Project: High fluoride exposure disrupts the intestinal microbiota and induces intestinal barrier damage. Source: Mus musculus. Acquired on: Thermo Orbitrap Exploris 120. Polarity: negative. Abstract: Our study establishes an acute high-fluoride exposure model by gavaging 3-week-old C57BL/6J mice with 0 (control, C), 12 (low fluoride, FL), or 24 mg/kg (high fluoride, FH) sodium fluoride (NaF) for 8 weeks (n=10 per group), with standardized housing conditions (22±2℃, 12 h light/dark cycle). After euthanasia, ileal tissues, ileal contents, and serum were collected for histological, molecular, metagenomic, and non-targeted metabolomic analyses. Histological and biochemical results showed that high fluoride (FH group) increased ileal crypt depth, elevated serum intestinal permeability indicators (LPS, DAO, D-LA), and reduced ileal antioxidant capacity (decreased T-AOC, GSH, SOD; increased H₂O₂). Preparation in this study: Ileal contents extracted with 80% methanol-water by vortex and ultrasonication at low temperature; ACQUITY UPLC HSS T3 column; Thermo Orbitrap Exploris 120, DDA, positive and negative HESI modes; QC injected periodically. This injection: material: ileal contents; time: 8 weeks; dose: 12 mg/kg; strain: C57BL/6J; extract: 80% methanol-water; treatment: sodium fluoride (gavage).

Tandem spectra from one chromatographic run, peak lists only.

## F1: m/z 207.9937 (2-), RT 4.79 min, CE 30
Very strong: 79.9572 168.0153 207.9937
Strong: 168.5172 336.0301
Medium: 80.9651 121.0292 199.0067 200.9859 256.0732 337.0329
Weak: 137.0242 215.0015 335.0230

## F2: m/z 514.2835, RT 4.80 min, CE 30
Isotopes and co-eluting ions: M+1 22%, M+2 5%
Very strong: 514.2824
Weak: 116.9283

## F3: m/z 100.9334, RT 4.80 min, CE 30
Very strong: 100.9333
Weak: 73.0292

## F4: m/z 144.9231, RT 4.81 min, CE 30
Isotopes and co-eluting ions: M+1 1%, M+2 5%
Very strong: 100.9334

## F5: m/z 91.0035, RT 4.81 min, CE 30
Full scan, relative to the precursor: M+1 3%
Very strong: 44.9981

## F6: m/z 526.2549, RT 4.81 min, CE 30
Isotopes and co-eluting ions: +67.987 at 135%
Very strong: 96.9599 152.9955
Strong: 439.2719 526.2492
Medium: 78.9589 153.9989 154.9999 438.2700
Weak: 97.9586 98.9557 437.2669

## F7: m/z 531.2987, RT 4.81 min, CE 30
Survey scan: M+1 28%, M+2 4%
Very strong: 531.2975
Medium: 59.0342
Weak: 463.3046 485.2881

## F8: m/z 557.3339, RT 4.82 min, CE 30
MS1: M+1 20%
Very strong: 557.3340
Weak: 61.9272 80.9651 116.9292 134.8942 297.1213 329.2477 498.2929 499.2940 513.2865

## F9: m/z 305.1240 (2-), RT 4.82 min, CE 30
Very strong: 305.1237
Weak: 96.9598 227.3131 259.0378 513.2858 514.2923

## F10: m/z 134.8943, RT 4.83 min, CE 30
Very strong: 134.8943
Weak: 134.8660 134.9156 134.9213

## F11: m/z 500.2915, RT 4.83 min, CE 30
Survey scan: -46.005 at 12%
Very strong: 439.3250 500.2905
Strong: 297.1173
Medium: 174.8652 236.8774 455.0997

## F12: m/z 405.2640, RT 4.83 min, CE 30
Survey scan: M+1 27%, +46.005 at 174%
Very strong: 405.2635
